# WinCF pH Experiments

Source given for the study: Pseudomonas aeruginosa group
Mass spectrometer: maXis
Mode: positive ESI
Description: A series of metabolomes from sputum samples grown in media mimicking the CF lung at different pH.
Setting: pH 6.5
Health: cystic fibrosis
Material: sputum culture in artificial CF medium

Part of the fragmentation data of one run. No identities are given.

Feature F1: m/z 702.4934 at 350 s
{127.0750, 136}
{148.0671, 134}
{184.0722, 153}
{201.1250, 131}
{241.0264, 119}
{287.1302, 157}
{288.2480, 129}
{288.2899, 999}
{289.2938, 282}
{290.2956, 121}
{297.2829, 119}
{365.2692, 140}
{385.1745, 119}
{505.2583, 117}

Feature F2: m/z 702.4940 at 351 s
{86.0983, 90}
{228.2691, 85}
{247.1631, 79}
{288.2902, 999}
{289.2927, 394}
{290.3021, 131}
{304.2922, 76}
{339.2989, 91}
{437.1951, 81}
{438.1884, 80}
{439.2024, 75}
{448.9724, 76}
{515.7906, 81}
{629.1846, 77}

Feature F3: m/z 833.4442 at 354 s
{98.9793, 119}
{163.0450, 121}
{184.0721, 604}
{205.0740, 117}
{220.0905, 132}
{311.2520, 117}
{337.0907, 128}
{419.2450, 130}
{437.1922, 999}
{438.1997, 182}
{502.3091, 134}
{512.8691, 117}
{674.8593, 119}
{763.2195, 158}

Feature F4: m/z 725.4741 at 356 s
{142.9359, 92}
{159.0892, 111}
{164.9184, 100}
{277.0280, 90}
{351.1987, 92}
{363.4137, 96}
{417.0407, 95}
{436.2135, 101}
{437.1926, 999}
{438.1955, 340}
{445.1685, 103}
{503.1291, 88}
{528.2889, 98}
{575.3561, 129}

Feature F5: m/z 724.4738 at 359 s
{133.0826, 75}
{164.9235, 81}
{251.1666, 74}
{303.2278, 114}
{310.2707, 75}
{329.9681, 85}
{427.2837, 67}
{437.1923, 999}
{438.1940, 243}
{439.2011, 81}
{475.7562, 88}
{496.1797, 79}
{564.0971, 70}
{592.1990, 67}

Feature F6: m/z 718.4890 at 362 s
{133.0849, 80}
{184.0715, 110}
{216.8731, 96}
{273.8937, 102}
{304.2853, 999}
{304.3249, 94}
{305.2863, 231}
{306.2859, 120}
{308.3025, 109}
{358.8089, 92}
{429.4271, 85}
{437.1946, 154}
{494.2686, 81}
{526.2758, 88}

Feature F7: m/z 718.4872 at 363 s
{109.1148, 69}
{124.0811, 64}
{154.9420, 77}
{184.0715, 138}
{266.9020, 84}
{288.2864, 74}
{300.2857, 61}
{304.2857, 999}
{305.2870, 414}
{315.1531, 63}
{325.2799, 75}
{352.9403, 61}
{381.1354, 95}
{437.1963, 101}

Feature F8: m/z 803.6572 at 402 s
{164.9288, 143}
{184.0726, 999}
{185.0823, 235}
{264.2654, 168}
{272.0745, 150}
{323.2578, 132}
{505.1557, 137}
{546.5554, 155}
{621.6018, 159}
{705.8341, 132}
{717.1968, 148}
{760.4053, 188}
{784.7260, 137}
{803.6654, 184}

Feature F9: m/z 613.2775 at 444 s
{133.0834, 218}
{291.2408, 156}
{301.1392, 299}
{302.1430, 214}
{319.2300, 148}
{335.1260, 999}
{335.1849, 156}
{335.2184, 295}
{336.1299, 148}
{336.2233, 188}
{337.1044, 199}
{337.1822, 146}
{341.3084, 182}
{611.3489, 261}

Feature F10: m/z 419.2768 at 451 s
{98.9813, 116}
{103.0368, 112}
{121.0683, 182}
{142.9452, 112}
{145.0997, 128}
{171.0579, 153}
{249.0009, 130}
{265.2195, 122}
{266.2954, 118}
{293.1339, 118}
{314.0887, 165}
{316.2590, 122}
{417.2941, 145}
{419.2766, 999}

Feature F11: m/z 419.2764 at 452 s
{90.9837, 138}
{107.0523, 201}
{121.0669, 136}
{142.0509, 136}
{149.1357, 158}
{172.0897, 167}
{188.2352, 147}
{193.0437, 142}
{279.1429, 154}
{294.1381, 194}
{339.1926, 138}
{339.2219, 140}
{417.1957, 147}
{419.2763, 999}

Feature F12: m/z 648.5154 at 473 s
{184.0727, 167}
{264.2688, 62}
{304.2611, 262}
{305.2639, 45}
{321.2385, 175}
{322.2453, 62}
{337.2248, 38}
{347.2541, 68}
{349.1768, 114}
{349.2342, 94}
{349.2658, 49}
{350.2674, 999}
{351.2696, 221}
{352.2753, 49}

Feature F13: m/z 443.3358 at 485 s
{116.0704, 132}
{118.0858, 129}
{131.0357, 149}
{133.0962, 149}
{139.0389, 143}
{166.0857, 132}
{181.1252, 138}
{191.1782, 132}
{195.1121, 152}
{242.9958, 143}
{271.1305, 149}
{311.1955, 140}
{419.1823, 136}
{443.3347, 999}

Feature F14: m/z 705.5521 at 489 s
{89.1041, 105}
{121.0618, 95}
{124.9984, 99}
{168.0838, 105}
{184.0723, 999}
{185.0750, 109}
{264.2817, 106}
{266.3247, 100}
{339.2912, 116}
{377.2998, 243}
{520.4988, 100}
{564.5337, 819}
{565.5311, 361}
{605.5603, 154}

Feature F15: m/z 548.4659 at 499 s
{205.2474, 81}
{215.0879, 79}
{219.1715, 743}
{220.1765, 115}
{264.2681, 137}
{270.2773, 999}
{271.2785, 139}
{271.3335, 78}
{279.1258, 79}
{288.2861, 132}
{301.1334, 81}
{305.2071, 75}
{322.2286, 88}
{548.4677, 648}

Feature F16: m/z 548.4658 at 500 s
{131.0789, 105}
{186.0757, 105}
{204.0757, 102}
{219.1731, 970}
{220.1725, 156}
{230.9102, 116}
{236.1227, 102}
{269.9534, 99}
{270.2807, 971}
{271.2814, 314}
{288.2975, 142}
{292.2247, 102}
{546.4171, 129}
{548.4669, 999}

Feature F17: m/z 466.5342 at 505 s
{85.0979, 138}
{100.0741, 120}
{112.0351, 132}
{115.9658, 116}
{118.0827, 138}
{122.0657, 106}
{137.0936, 130}
{140.0669, 146}
{166.1002, 116}
{242.2959, 130}
{248.0203, 110}
{254.1339, 112}
{461.2363, 112}
{466.5346, 999}

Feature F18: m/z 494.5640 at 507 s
{126.0598, 154}
{133.0799, 134}
{155.0090, 150}
{223.1327, 170}
{242.3027, 143}
{259.2837, 140}
{302.2216, 140}
{323.3531, 168}
{341.3648, 166}
{379.3141, 143}
{420.3193, 161}
{459.4789, 143}
{492.3330, 150}
{494.5661, 999}

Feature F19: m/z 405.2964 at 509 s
{101.0670, 131}
{121.0660, 112}
{124.9996, 137}
{129.0840, 114}
{161.9705, 103}
{183.1348, 163}
{184.0715, 999}
{264.2677, 355}
{265.2129, 122}
{266.2823, 112}
{289.2526, 110}
{331.2947, 118}
{403.3155, 173}
{405.2995, 207}

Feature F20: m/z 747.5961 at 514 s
{89.1050, 32}
{109.0982, 42}
{138.0546, 36}
{163.0934, 33}
{184.0721, 999}
{239.1755, 32}
{247.0696, 35}
{264.2733, 45}
{339.1344, 36}
{395.2113, 39}
{603.5334, 104}
{605.5539, 122}
{606.5573, 56}
{607.5605, 38}

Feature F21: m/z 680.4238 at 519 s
{126.0152, 99}
{138.0496, 100}
{184.0729, 735}
{184.1074, 109}
{208.1803, 101}
{217.1019, 103}
{304.2745, 88}
{324.1873, 105}
{326.1953, 96}
{353.2623, 94}
{553.2590, 113}
{677.3943, 101}
{678.4665, 92}
{680.4241, 999}

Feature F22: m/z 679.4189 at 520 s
{87.0566, 172}
{99.0409, 151}
{126.0533, 154}
{184.0717, 999}
{204.0879, 149}
{239.0589, 196}
{279.1568, 154}
{282.2829, 158}
{292.2987, 170}
{310.3136, 238}
{368.4034, 154}
{375.2613, 182}
{677.4037, 175}
{679.4197, 994}

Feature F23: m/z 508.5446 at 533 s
{124.0834, 59}
{213.1250, 73}
{253.1079, 63}
{254.2882, 62}
{256.3026, 59}
{257.2626, 84}
{270.0779, 62}
{282.3149, 122}
{284.2929, 84}
{286.3178, 92}
{411.2642, 56}
{461.3212, 103}
{492.5509, 86}
{508.5456, 999}

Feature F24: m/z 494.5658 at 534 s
{101.0687, 40}
{135.1220, 48}
{184.0746, 47}
{225.1262, 39}
{228.1967, 35}
{283.3161, 37}
{286.2748, 36}
{370.2433, 42}
{413.3423, 36}
{460.8127, 36}
{478.3999, 36}
{492.2243, 40}
{492.5507, 47}
{494.5639, 999}

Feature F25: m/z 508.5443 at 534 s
{85.0995, 61}
{86.1019, 60}
{105.0664, 68}
{116.0490, 64}
{175.1480, 73}
{184.0705, 86}
{254.2855, 146}
{255.2872, 94}
{256.2598, 94}
{284.2924, 133}
{437.2848, 63}
{493.5609, 63}
{505.3783, 62}
{508.5425, 999}

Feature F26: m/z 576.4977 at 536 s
{53.0525, 163}
{88.0732, 122}
{106.9370, 110}
{184.0764, 185}
{219.1733, 400}
{236.0250, 127}
{277.2146, 137}
{298.3115, 778}
{299.3162, 305}
{301.1404, 129}
{319.1887, 123}
{385.3222, 114}
{451.3377, 125}
{576.5012, 999}

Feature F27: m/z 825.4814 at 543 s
{74.0464, 95}
{158.0882, 103}
{184.0720, 999}
{185.0732, 132}
{264.2701, 138}
{305.9836, 283}
{366.1364, 124}
{437.3085, 142}
{520.4969, 123}
{628.5997, 159}
{766.5739, 107}
{822.6480, 258}
{823.6591, 120}
{825.4755, 167}

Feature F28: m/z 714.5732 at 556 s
{89.0581, 121}
{101.0908, 105}
{133.0862, 147}
{184.0726, 999}
{306.2712, 126}
{337.2773, 148}
{570.5364, 105}
{575.5028, 729}
{575.6425, 113}
{576.5070, 360}
{577.5233, 996}
{578.5172, 197}
{619.4714, 109}
{714.5737, 110}

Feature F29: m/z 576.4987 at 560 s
{107.0564, 138}
{124.0922, 148}
{125.0751, 154}
{184.0775, 128}
{210.1089, 124}
{214.0924, 144}
{219.1746, 312}
{298.3089, 585}
{335.2538, 124}
{478.0309, 136}
{531.3317, 126}
{536.5771, 164}
{574.4533, 160}
{576.4966, 999}

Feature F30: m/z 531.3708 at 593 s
{88.9230, 196}
{124.0843, 258}
{163.1643, 206}
{258.2762, 193}
{259.2035, 177}
{283.2617, 203}
{356.7750, 185}
{361.1907, 999}
{362.2031, 365}
{417.2516, 310}
{418.2619, 232}
{467.8078, 183}
{486.3922, 190}
{529.3857, 433}

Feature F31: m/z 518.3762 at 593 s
{118.0838, 187}
{179.1352, 211}
{224.8790, 205}
{226.2164, 187}
{270.3133, 221}
{305.1322, 349}
{361.1923, 999}
{362.1929, 390}
{417.2550, 508}
{418.2622, 252}
{473.3176, 293}
{474.3255, 259}
{515.3475, 205}
{515.3643, 226}

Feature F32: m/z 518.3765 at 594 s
{125.0796, 164}
{149.0452, 145}
{258.2859, 162}
{271.2520, 137}
{284.2944, 160}
{305.1279, 267}
{351.1653, 168}
{361.1920, 999}
{362.2034, 282}
{417.2532, 618}
{418.2727, 176}
{419.2699, 141}
{473.3221, 166}
{516.3595, 139}

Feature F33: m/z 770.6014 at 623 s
{86.0946, 60}
{146.9837, 118}
{184.0714, 999}
{185.0775, 59}
{252.2664, 63}
{339.2879, 58}
{349.2162, 58}
{509.5391, 64}
{574.5600, 71}
{629.5414, 71}
{633.5832, 69}
{756.5405, 60}
{767.5590, 72}
{768.7065, 70}

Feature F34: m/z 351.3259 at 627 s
{94.9144, 142}
{107.0833, 230}
{123.1200, 134}
{169.0724, 156}
{172.1664, 146}
{190.0974, 136}
{193.1297, 142}
{228.2314, 175}
{264.2657, 138}
{278.3203, 144}
{284.2928, 999}
{285.2978, 185}
{349.3113, 358}
{351.3260, 136}

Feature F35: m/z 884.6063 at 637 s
{95.0829, 75}
{118.0904, 82}
{184.0768, 160}
{216.1802, 83}
{227.2015, 94}
{305.9799, 251}
{508.5481, 108}
{788.6291, 77}
{881.4725, 100}
{881.5157, 123}
{881.6148, 111}
{882.0432, 79}
{882.4786, 120}
{884.6063, 999}

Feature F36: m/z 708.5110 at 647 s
{96.0915, 107}
{184.0718, 999}
{184.1136, 103}
{185.0779, 129}
{495.2617, 195}
{496.2704, 111}
{497.2655, 134}
{551.3288, 498}
{552.3262, 310}
{607.3878, 666}
{608.3953, 274}
{609.3988, 105}
{663.4542, 319}
{664.4557, 301}

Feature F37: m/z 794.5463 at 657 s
{130.0952, 99}
{130.1567, 417}
{132.1005, 312}
{184.0718, 226}
{495.2659, 180}
{551.3249, 466}
{552.3303, 104}
{553.3362, 76}
{607.3908, 493}
{608.3937, 365}
{651.5341, 60}
{663.4515, 999}
{664.4548, 328}
{665.4586, 125}

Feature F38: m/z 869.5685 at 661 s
{120.0883, 105}
{150.0647, 346}
{166.1053, 99}
{184.0723, 141}
{203.0873, 97}
{203.1246, 129}
{204.0870, 97}
{205.1172, 96}
{207.1247, 999}
{208.1072, 234}
{208.1293, 221}
{209.1063, 153}
{210.1352, 104}
{213.1165, 101}

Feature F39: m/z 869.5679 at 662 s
{52.9686, 78}
{165.1154, 180}
{166.0952, 132}
{204.0590, 80}
{205.1423, 150}
{207.1240, 999}
{208.1136, 216}
{208.1886, 92}
{208.7971, 79}
{209.1073, 209}
{210.1262, 84}
{212.1423, 90}
{329.8455, 104}
{866.6837, 109}

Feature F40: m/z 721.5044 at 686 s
{124.0920, 141}
{184.0730, 999}
{185.0748, 171}
{249.0193, 105}
{363.2996, 103}
{495.2542, 113}
{577.5093, 119}
{578.5333, 206}
{605.5424, 113}
{607.3848, 235}
{663.4713, 205}
{664.2729, 105}
{685.4399, 317}
{719.8704, 109}

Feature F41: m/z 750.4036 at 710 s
{184.0723, 390}
{185.0736, 41}
{361.2712, 71}
{380.3317, 37}
{605.5490, 62}
{606.5479, 67}
{607.5388, 40}
{623.5064, 38}
{709.3779, 999}
{709.4695, 61}
{710.3827, 575}
{711.3802, 532}
{712.3818, 221}
{713.3657, 41}

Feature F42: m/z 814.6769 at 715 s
{103.0369, 86}
{125.0003, 88}
{132.0986, 85}
{184.0728, 999}
{185.0765, 209}
{253.2696, 129}
{264.2682, 344}
{616.6006, 195}
{617.6003, 286}
{618.6189, 104}
{634.6065, 102}
{635.6180, 125}
{796.6586, 90}
{812.6251, 135}

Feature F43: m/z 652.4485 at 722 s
{101.0691, 101}
{121.0621, 112}
{179.1438, 119}
{252.2661, 275}
{253.2649, 94}
{257.2654, 96}
{264.2688, 999}
{265.2714, 271}
{282.2822, 138}
{439.1964, 138}
{495.2675, 305}
{496.2676, 96}
{551.3275, 152}
{607.3945, 159}

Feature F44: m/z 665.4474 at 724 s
{171.0139, 111}
{252.2664, 364}
{253.3012, 97}
{256.2265, 96}
{264.2681, 999}
{265.2742, 130}
{283.2847, 121}
{321.3203, 90}
{385.2830, 96}
{495.2649, 243}
{616.5961, 120}
{628.6006, 116}
{629.6016, 118}
{662.6285, 174}

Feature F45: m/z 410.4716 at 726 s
{85.0265, 112}
{88.0462, 109}
{91.0521, 109}
{109.0632, 103}
{109.0964, 117}
{121.0642, 101}
{130.1593, 99}
{183.1917, 120}
{199.1457, 96}
{209.1539, 95}
{242.2855, 168}
{279.2299, 122}
{368.3903, 123}
{410.4710, 999}

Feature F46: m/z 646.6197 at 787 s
{66.9628, 165}
{124.0889, 356}
{166.1001, 345}
{233.1545, 162}
{253.0101, 156}
{253.2705, 140}
{262.2534, 214}
{264.2690, 999}
{264.3205, 149}
{560.4973, 167}
{632.6301, 180}
{643.5155, 207}
{644.5472, 207}
{644.6230, 169}

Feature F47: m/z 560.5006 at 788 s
{97.0622, 44}
{124.0834, 34}
{166.0945, 44}
{226.0934, 37}
{235.1614, 34}
{265.1380, 33}
{296.2994, 32}
{473.9535, 37}
{487.4681, 34}
{488.3594, 38}
{490.2986, 40}
{513.4850, 40}
{558.5590, 44}
{560.5024, 999}
